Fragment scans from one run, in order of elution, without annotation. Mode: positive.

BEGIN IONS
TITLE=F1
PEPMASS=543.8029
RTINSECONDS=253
116.0697 100
229.1561 80
215.1359 29
233.1394 18
245.1069 16
227.1200 11
505.2310 10
244.1332 10
326.2137 10
117.0761 9
287.1377 8
395.2667 8
429.7200 8
473.2729 8
END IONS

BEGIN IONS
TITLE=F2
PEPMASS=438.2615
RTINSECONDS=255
116.0702 100
295.2057 70
210.1123 36
323.1887 32
229.1569 31
438.2558 28
182.1170 27
293.0880 25
324.2269 24
235.1481 24
219.1339 23
355.1792 21
211.1417 21
117.0712 20
END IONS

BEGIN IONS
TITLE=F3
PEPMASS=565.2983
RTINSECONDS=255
230.1142 100
221.0950 35
193.0946 21
344.1869 21
226.1194 16
229.1536 16
199.1408 15
231.1154 11
222.0959 11
171.1532 9
213.0842 8
342.1821 8
118.0859 7
468.2478 7
END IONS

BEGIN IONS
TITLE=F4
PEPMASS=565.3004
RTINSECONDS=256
230.1153 100
221.0907 42
226.1196 17
344.1852 16
193.0983 16
229.1521 12
222.0965 11
118.0875 9
199.1119 9
199.1467 8
468.2523 8
446.1970 7
245.1289 7
455.2757 7
END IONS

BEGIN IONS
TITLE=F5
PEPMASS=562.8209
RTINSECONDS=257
230.1158 100
221.0954 41
344.1679 39
193.0983 38
229.1474 29
227.1074 24
171.1432 20
116.0774 19
199.1481 18
226.1181 18
263.1349 17
365.2304 16
422.2360 16
342.1786 15
END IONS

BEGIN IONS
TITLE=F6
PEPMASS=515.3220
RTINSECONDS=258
215.1395 100
245.1118 48
515.3254 42
273.1899 40
229.1565 30
116.0738 26
171.1533 25
301.1833 19
244.1216 18
217.1347 16
402.1774 15
216.1448 15
306.1429 15
211.1299 14
END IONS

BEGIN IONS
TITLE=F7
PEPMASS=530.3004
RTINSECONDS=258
229.1587 100
530.2967 32
120.0829 29
264.1662 27
271.1556 21
392.7165 17
166.0747 17
244.1282 17
166.0858 16
299.1495 16
337.1587 16
527.2491 14
310.1618 14
328.2421 13
END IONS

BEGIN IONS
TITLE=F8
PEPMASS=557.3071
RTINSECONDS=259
245.1130 100
259.1798 29
246.1154 22
342.1768 20
229.1533 20
360.1878 17
86.0944 16
455.2835 16
244.1370 15
167.1172 12
361.1930 11
217.1361 10
538.3082 10
166.0803 10
END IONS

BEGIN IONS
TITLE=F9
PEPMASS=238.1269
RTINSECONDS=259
238.1257 100
183.0604 35
120.0808 16
206.0907 7
END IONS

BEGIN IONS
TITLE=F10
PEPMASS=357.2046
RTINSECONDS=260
247.1164 100
275.1089 41
229.1512 38
191.0527 25
345.1645 20
119.0854 16
355.1519 14
262.1965 14
183.1743 14
230.1771 13
132.1015 13
211.1630 12
175.1506 12
294.2238 12
END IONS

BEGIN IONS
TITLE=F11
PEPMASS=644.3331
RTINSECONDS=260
229.1555 100
380.1679 46
230.1579 22
493.2433 20
255.1154 19
283.1055 17
226.1221 16
116.0597 16
388.1750 16
317.0649 14
642.3516 13
287.1046 13
340.1763 13
284.1124 13
END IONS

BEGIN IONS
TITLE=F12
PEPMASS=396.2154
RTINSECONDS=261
325.1382 100
229.1515 96
353.1315 80
258.0643 42
354.1347 26
249.0135 16
243.1205 16
394.1598 15
86.0986 15
326.1302 15
231.1214 14
376.1800 13
259.0686 13
325.0732 13
END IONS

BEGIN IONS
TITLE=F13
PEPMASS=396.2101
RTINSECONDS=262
229.1546 100
325.1383 91
258.0599 57
183.1476 41
230.1639 40
86.0979 31
211.1447 31
353.1412 30
189.0391 29
195.0977 24
251.1492 24
116.0738 23
240.0526 23
169.1259 23
END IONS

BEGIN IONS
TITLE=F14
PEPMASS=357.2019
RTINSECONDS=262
310.1167 100
338.1185 95
292.1062 55
167.0604 32
185.0511 26
311.1296 26
229.1582 24
243.1673 21
148.0591 20
294.1250 20
339.2407 20
119.0875 17
207.0993 17
195.0578 17
END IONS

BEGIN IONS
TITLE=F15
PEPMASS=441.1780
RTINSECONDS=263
266.1276 100
441.1819 74
294.1211 65
185.0739 28
439.2982 24
296.1081 18
294.0775 14
167.0667 14
280.1460 12
229.1479 12
267.1289 11
176.0820 9
169.0579 8
327.1950 8
END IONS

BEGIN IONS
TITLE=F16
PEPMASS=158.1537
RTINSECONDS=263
158.1524 100
112.0705 6
END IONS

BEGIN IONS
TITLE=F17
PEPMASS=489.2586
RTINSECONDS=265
229.1565 100
244.1358 26
174.1335 25
486.3740 23
185.0996 22
263.1410 21
359.1261 20
116.0698 18
342.1868 16
487.2085 16
136.0779 16
218.1410 15
255.1024 15
285.1620 15
END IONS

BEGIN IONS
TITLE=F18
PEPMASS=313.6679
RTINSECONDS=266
116.0724 100
273.1341 97
301.1303 83
206.0538 37
117.0718 27
302.1243 24
187.0660 23
245.1272 19
278.2343 16
229.1471 13
215.1293 13
301.0399 12
186.1042 12
237.0376 12
END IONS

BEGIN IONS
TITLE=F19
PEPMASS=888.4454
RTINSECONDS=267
383.2297 100
229.1556 35
384.2342 26
888.4517 18
473.2786 18
286.1757 15
359.1596 12
360.1675 12
344.1584 11
843.9727 9
588.2345 8
886.0206 8
870.4388 7
643.7450 7
END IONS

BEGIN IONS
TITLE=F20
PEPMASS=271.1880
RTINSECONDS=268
271.1898 100
198.1960 18
236.1899 18
211.1459 15
256.2390 13
226.1253 12
END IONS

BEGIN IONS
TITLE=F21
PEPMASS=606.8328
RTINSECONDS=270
344.1817 100
227.0995 42
345.1832 38
259.1786 35
120.0818 25
455.2651 25
199.1072 22
229.1588 22
342.1790 21
583.3207 18
230.1147 16
287.1890 15
231.0999 13
408.2343 13
END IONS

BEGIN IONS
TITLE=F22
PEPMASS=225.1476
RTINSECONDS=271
225.1492 100
210.1259 14
190.9637 8
177.1321 8
209.1240 7
218.9609 7
178.0967 7
207.1454 6
178.9688 6
209.1537 5
END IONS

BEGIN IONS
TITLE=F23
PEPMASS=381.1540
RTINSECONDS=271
381.1550 100
105.0328 23
231.1213 6
203.1216 6
273.1613 6
136.0755 5
106.0368 5
197.1190 5
219.1284 5
259.0548 5
163.0674 4
233.1098 4
246.1485 4
254.1037 4
END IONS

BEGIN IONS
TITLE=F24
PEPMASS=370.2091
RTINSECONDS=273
273.1354 100
229.1548 83
301.1323 47
206.0563 17
183.1505 14
160.0541 13
132.1030 11
178.0603 11
188.0422 9
302.1382 9
274.1401 8
301.0922 7
255.1191 7
275.1451 7
END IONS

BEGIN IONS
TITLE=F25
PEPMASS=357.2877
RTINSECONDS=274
357.2829 100
175.1200 29
109.1038 16
245.1395 15
98.0978 14
299.2531 13
191.0129 12
184.0729 12
340.2521 11
197.1342 11
230.1228 11
247.0975 11
340.1064 10
182.0498 10
END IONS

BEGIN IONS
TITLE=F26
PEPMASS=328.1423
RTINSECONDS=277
244.1258 100
285.2849 61
217.1259 59
214.1681 54
268.1145 54
220.1098 43
167.0318 40
147.0794 39
185.1598 38
203.1014 36
228.1093 35
97.0944 34
283.1290 31
187.1713 29
END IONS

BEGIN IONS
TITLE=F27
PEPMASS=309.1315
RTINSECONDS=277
309.1293 100
205.0719 16
255.1252 14
251.1795 14
275.1856 14
289.1302 13
237.1116 12
307.1617 11
260.1187 10
249.2606 10
116.0722 10
120.0771 8
247.1044 8
235.1644 7
END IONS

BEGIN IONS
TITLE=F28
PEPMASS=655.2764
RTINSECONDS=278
244.1382 100
653.4062 66
171.1064 54
245.1312 53
344.1910 51
523.2360 50
326.2104 46
246.1373 44
638.3149 44
279.1268 43
169.1376 41
259.1844 40
314.1878 40
230.1188 39
END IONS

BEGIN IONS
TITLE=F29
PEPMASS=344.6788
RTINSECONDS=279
116.0721 100
335.1526 64
222.0677 39
240.0820 26
116.0514 20
268.0744 19
183.1450 18
163.0734 17
171.1602 14
288.0730 13
336.1452 13
317.1442 10
270.1376 9
275.1061 8
END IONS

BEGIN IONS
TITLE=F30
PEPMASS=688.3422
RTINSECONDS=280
326.2076 100
335.1516 47
183.1461 38
211.1434 33
336.1579 32
573.2845 28
229.1599 21
461.1901 17
268.0717 15
461.2228 14
364.1520 14
454.2213 12
250.0577 12
440.1872 11
END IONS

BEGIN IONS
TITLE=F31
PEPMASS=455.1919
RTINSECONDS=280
280.1475 100
308.1410 51
412.1810 32
213.0632 26
215.1357 23
281.1512 22
324.0845 20
453.3145 20
196.1195 18
200.0925 17
440.1735 17
447.6908 16
246.0836 16
361.1578 14
END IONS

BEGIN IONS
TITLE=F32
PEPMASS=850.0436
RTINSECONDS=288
807.9961 100
850.0541 49
675.9747 34
809.0049 25
301.1248 9
299.9409 9
543.9692 8
508.2590 8
243.0152 8
106.9637 8
359.9437 8
355.2242 7
227.9191 7
328.9711 7
END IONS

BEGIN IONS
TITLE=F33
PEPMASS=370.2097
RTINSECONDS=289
229.1553 100
273.1320 27
301.1349 24
230.1616 16
132.1030 12
231.1236 10
206.0605 10
183.1529 8
302.1276 6
211.1436 6
232.1282 6
86.0967 5
274.1375 4
304.6683 4
END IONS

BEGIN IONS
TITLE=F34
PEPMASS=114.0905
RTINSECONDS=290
114.0900 100
90.9464 8
END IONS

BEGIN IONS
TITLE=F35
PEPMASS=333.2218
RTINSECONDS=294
220.1338 100
174.1294 31
221.1420 28
333.2231 24
331.2122 22
121.1092 19
326.2050 18
331.1604 15
157.1038 13
299.1754 12
310.0170 11
229.1112 10
292.1229 10
259.0981 10
END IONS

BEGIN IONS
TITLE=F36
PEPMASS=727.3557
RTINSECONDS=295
326.2057 100
374.1603 49
402.1453 47
727.3566 36
261.0778 34
612.2989 29
183.1470 27
499.2021 22
327.2080 19
211.1428 19
614.2824 17
613.2961 16
229.1560 16
114.9961 16
END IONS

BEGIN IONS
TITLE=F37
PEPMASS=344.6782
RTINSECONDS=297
116.0729 100
335.1496 78
268.0830 35
336.1652 25
250.0613 22
105.0391 18
279.1021 13
200.1712 13
335.0919 13
267.0982 11
243.1471 11
181.1038 11
166.1329 10
250.1240 10
END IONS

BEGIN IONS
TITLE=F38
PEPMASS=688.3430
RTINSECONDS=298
326.2094 100
335.1493 66
573.2776 39
211.1448 36
268.0744 35
688.3459 34
183.1492 33
363.1438 32
460.1940 21
250.0582 19
327.2084 17
336.1533 16
364.1472 12
229.1595 10
END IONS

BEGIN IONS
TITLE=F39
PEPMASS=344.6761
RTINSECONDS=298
116.0724 100
335.1511 39
268.0785 25
211.1429 10
116.0485 9
229.1508 9
117.0754 9
336.1589 8
270.1400 8
259.1126 7
105.0362 7
269.0452 7
246.2104 7
241.1189 6
END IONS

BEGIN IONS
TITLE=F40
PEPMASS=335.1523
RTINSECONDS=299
182.0815 100
313.1939 21
183.0789 19
136.0779 17
288.1274 14
244.1425 14
165.0520 13
297.2632 11
255.1859 11
209.1852 11
176.0199 10
290.1504 10
332.0992 9
91.0488 9
END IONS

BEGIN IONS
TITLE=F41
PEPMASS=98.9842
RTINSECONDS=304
98.9843 100
END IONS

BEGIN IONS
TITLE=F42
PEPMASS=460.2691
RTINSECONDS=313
415.2115 100
119.0860 64
460.2713 53
135.0838 25
416.2123 20
196.0544 15
105.0676 14
219.1163 12
315.1676 11
409.1848 11
282.1516 10
263.1151 9
229.1427 9
277.0948 9
END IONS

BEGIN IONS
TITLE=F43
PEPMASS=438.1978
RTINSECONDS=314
438.1927 100
299.0122 16
309.7147 16
211.1379 16
159.0567 14
174.9835 14
405.1798 13
272.1781 13
228.1426 12
260.1963 10
303.3032 9
209.1193 9
367.7390 6
321.1514 6
END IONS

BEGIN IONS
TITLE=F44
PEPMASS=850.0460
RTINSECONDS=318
808.0030 100
850.0476 27
809.0127 22
340.9225 14
675.9679 13
563.9650 12
366.1950 11
411.9331 10
393.3751 10
165.9199 10
297.9302 9
556.9820 9
678.9617 9
167.9408 9
END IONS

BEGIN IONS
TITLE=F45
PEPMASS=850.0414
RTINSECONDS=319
808.0034 100
850.0536 39
437.1924 20
808.9694 20
809.0077 19
675.9755 16
655.9929 12
359.9455 10
591.0944 10
523.9635 9
104.0468 9
129.1018 9
389.9778 9
245.9354 8
END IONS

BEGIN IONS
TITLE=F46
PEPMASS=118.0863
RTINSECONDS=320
118.0867 100
END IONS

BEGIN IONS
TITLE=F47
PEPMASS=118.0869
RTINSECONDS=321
118.0842 100
101.0536 16
END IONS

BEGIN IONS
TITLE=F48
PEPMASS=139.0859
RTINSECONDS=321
139.0882 100
121.0807 16
END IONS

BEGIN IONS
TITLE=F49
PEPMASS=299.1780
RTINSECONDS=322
299.1819 100
257.2478 28
109.1025 24
192.0579 19
103.0765 18
240.2370 18
259.2403 16
189.1191 15
129.0930 15
275.2626 15
260.2384 12
297.2246 10
297.1476 9
END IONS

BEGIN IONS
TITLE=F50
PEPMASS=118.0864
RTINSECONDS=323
118.0870 100
118.0677 13
117.1075 13
118.1187 10
END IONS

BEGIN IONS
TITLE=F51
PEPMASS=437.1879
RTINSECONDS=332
146.0820 100
119.0854 91
416.2263 73
219.9208 66
246.1247 66
379.0013 57
350.0164 54
433.7428 50
331.2301 45
END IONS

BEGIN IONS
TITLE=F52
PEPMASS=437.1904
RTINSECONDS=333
437.1907 100
239.0922 18
239.0404 13
335.1366 12
305.1055 12
240.0590 9
237.1547 8
435.0611 7
275.0916 7
END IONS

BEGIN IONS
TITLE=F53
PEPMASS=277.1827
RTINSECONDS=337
221.1172 100
277.1810 40
165.0581 36
219.1073 33
165.0386 29
80.9499 17
147.0464 15
197.1345 15
221.0611 14
236.1784 14
230.9101 13
223.1210 13
270.9245 12
258.1192 11
END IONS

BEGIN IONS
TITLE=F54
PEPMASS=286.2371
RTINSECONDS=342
132.1029 100
240.2281 33
116.0734 23
111.1132 19
281.0518 16
137.1283 15
241.2308 15
253.1004 15
259.0208 10
132.0745 10
251.1484 9
268.2099 9
END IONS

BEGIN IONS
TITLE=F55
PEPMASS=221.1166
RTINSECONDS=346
221.1205 100
137.0670 15
194.1118 15
161.0901 14
165.0527 14
174.0727 12
163.0917 12
95.0838 11
142.0036 8
END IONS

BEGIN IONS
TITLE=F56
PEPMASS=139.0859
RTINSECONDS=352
139.0882 100
121.0544 26
END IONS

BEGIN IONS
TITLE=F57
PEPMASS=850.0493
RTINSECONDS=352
808.0088 100
850.0440 28
809.0195 21
676.0060 17
543.9681 17
248.9079 13
765.9521 12
319.9360 11
807.8301 11
809.9970 10
675.8947 10
807.8896 9
216.9557 9
471.8947 9
END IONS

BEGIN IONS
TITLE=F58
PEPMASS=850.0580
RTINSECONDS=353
808.0020 100
809.0040 48
807.9354 32
807.8981 27
245.9370 23
357.9603 17
655.9807 14
276.8182 14
748.2406 14
433.2476 12
523.1740 12
201.1303 12
238.9483 12
523.9752 12
END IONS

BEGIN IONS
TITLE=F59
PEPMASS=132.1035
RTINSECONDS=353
132.1021 100
86.0979 35
86.0723 11
87.1532 4
END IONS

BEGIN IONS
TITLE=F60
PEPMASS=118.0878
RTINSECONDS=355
118.0849 100
118.0648 20
118.3988 3
END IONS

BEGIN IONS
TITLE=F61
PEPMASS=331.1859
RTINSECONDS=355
331.1823 100
265.0014 18
258.2326 15
271.2244 13
228.8645 11
289.0999 10
END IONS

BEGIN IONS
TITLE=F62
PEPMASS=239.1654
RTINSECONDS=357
156.1431 100
178.8663 57
179.0811 43
END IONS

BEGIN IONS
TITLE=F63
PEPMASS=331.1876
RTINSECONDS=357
312.3320 100
331.1909 46
END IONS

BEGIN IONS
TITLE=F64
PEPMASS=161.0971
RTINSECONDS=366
161.0984 100
146.0755 11
92.0558 8
133.0800 7
133.1051 6
END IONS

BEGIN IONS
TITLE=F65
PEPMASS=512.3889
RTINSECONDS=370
312.2937 100
245.1149 46
256.2118 38
86.0999 38
123.1203 37
451.1947 34
274.8599 33
255.2097 29
488.2052 29
241.1517 28
283.1301 27
329.2208 27
290.1084 25
340.8694 25
END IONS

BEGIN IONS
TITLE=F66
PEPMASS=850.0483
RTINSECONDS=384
808.0027 100
809.9859 22
563.9816 20
807.9216 20
201.1268 14
357.2118 14
431.9532 14
258.0635 12
635.9542 12
544.9771 12
695.9894 12
400.7963 12
451.9510 12
464.2422 12
END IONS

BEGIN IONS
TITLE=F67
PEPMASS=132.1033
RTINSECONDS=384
132.1008 100
86.0958 52
END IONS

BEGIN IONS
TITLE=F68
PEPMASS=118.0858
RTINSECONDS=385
118.0868 100
118.0674 24
117.0768 17
118.0037 14
117.9499 8
END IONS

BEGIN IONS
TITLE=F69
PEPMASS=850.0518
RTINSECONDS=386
807.9975 100
808.9963 46
675.9913 18
431.9086 18
243.0787 17
807.9022 15
441.9967 15
563.9758 15
284.1028 14
422.1533 14
809.0500 13
299.8985 13
807.1398 12
247.9314 11
END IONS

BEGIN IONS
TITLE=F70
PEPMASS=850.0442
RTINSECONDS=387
808.0073 100
675.9903 27
808.9995 25
563.9620 16
248.9040 14
329.9745 13
231.0268 12
294.1325 11
631.6695 11
523.9620 11
314.1947 11
245.9395 10
420.2186 10
503.8950 10
END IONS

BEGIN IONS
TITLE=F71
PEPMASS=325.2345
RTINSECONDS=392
285.2765 100
244.1356 41
211.1461 41
323.1023 40
304.2370 37
303.2458 36
113.0933 30
265.2530 24
286.2753 22
259.2629 21
279.1952 21
END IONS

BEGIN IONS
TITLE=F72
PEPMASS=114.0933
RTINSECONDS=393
114.0933 100
90.9476 32
108.9543 24
END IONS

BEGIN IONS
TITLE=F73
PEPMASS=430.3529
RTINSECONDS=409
430.3542 100
342.3134 32
341.2989 23
412.3547 21
369.3058 15
370.2874 13
412.3315 11
84.0830 9
173.0921 8
236.2429 8
412.2927 8
229.1060 8
146.0869 8
297.2540 7
END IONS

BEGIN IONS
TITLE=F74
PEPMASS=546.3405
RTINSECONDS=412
487.2918 100
375.1705 75
488.2982 42
263.0465 41
431.2297 35
319.1060 27
375.1374 14
432.2350 14
376.1728 11
264.0589 10
546.3325 8
263.0048 7
487.2285 7
509.2770 7
END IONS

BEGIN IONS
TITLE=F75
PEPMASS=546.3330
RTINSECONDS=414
487.2945 100
375.1721 84
263.0469 44
431.2316 35
488.3004 30
319.1119 24
376.1767 21
432.2347 9
377.1780 8
431.1449 6
320.1157 6
393.1836 6
264.0387 5
488.2201 4
END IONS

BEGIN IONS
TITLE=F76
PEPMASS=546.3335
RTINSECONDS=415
487.2967 100
375.1700 68
263.0506 28
431.2430 25
488.3095 18
319.1107 14
319.0828 12
432.2434 12
376.1693 8
488.2593 8
432.1972 7
487.1414 4
431.1911 4
350.8870 4
END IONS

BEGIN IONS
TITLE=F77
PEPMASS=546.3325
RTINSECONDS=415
375.1734 100
487.3031 96
263.0484 67
488.2950 40
431.2331 33
319.0953 21
432.2389 15
431.1842 8
222.1446 8
393.1895 7
279.1387 7
376.1674 7
287.9997 7
320.1051 7
END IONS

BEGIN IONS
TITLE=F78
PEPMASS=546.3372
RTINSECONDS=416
375.1748 100
487.2970 72
319.1110 70
488.3000 32
487.2020 23
431.2235 22
263.0367 19
489.3168 18
263.0521 17
432.2470 15
376.1621 15
377.1539 13
488.2291 12
135.0845 11
END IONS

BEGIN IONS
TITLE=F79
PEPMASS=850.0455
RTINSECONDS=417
808.0059 100
808.9847 35
850.0562 24
317.9410 10
676.9877 10
391.9343 10
583.9361 9
571.2629 8
515.8638 8
286.1081 8
246.9050 8
142.9471 7
508.2646 7
337.9563 7
END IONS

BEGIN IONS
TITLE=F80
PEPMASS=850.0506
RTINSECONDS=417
808.0007 100
850.0397 31
299.9297 20
675.9940 19
543.9576 17
245.9386 16
809.0076 16
87.0509 16
733.9686 15
320.1389 15
451.9669 14
278.0835 14
285.0915 13
388.9368 13
END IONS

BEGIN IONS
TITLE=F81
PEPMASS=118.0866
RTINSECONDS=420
118.0855 100
118.0515 15
END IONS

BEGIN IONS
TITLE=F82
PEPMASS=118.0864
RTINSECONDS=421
118.0873 100
95.3082 18
END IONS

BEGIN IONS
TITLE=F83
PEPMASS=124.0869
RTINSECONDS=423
124.0873 100
123.0377 39
124.0402 27
END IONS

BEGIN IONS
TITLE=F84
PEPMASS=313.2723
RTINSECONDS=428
313.2739 100
141.1705 11
125.1302 11
131.0903 10
256.0929 9
239.2306 9
183.1012 8
231.2157 8
271.0949 6
END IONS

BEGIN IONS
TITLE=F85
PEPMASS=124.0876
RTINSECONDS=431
115.9555 100
END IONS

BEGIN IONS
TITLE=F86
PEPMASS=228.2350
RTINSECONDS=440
228.2314 100
209.0882 15
END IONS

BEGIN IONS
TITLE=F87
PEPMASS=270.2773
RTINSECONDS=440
199.1785 100
228.2264 87
229.2240 79
235.0510 63
211.2018 35
END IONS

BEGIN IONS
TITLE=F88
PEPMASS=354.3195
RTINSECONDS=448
354.3237 100
332.3036 36
331.3113 30
77.0057 29
90.9748 20
295.0901 19
313.2860 19
352.2632 19
132.8897 17
308.0870 17
310.0713 15
135.0440 10
280.0892 10
131.0817 7
END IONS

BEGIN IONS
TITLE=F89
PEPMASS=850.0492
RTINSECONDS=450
807.9979 100
850.0410 29
807.9502 27
675.9741 24
248.9116 18
229.9311 16
524.0013 13
223.1073 13
655.9740 13
471.9734 12
584.0056 12
172.0860 12
523.1846 12
227.9284 12
END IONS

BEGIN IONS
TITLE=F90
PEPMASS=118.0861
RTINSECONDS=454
118.0871 100
117.9596 19
118.2123 5
END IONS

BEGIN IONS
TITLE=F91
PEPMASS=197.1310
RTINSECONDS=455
197.1274 100
91.0531 13
98.0556 13
169.1366 12
END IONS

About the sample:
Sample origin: Staphylococcus epidermidis
Mass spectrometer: maXis
Extract: methanol
Medium: Tryptic Soy Broth
Setting: healthy human skin isolate
Material: bacterial culture supernatant extract
Dataset: Staphylococcus healthy skin isolates
MassIVE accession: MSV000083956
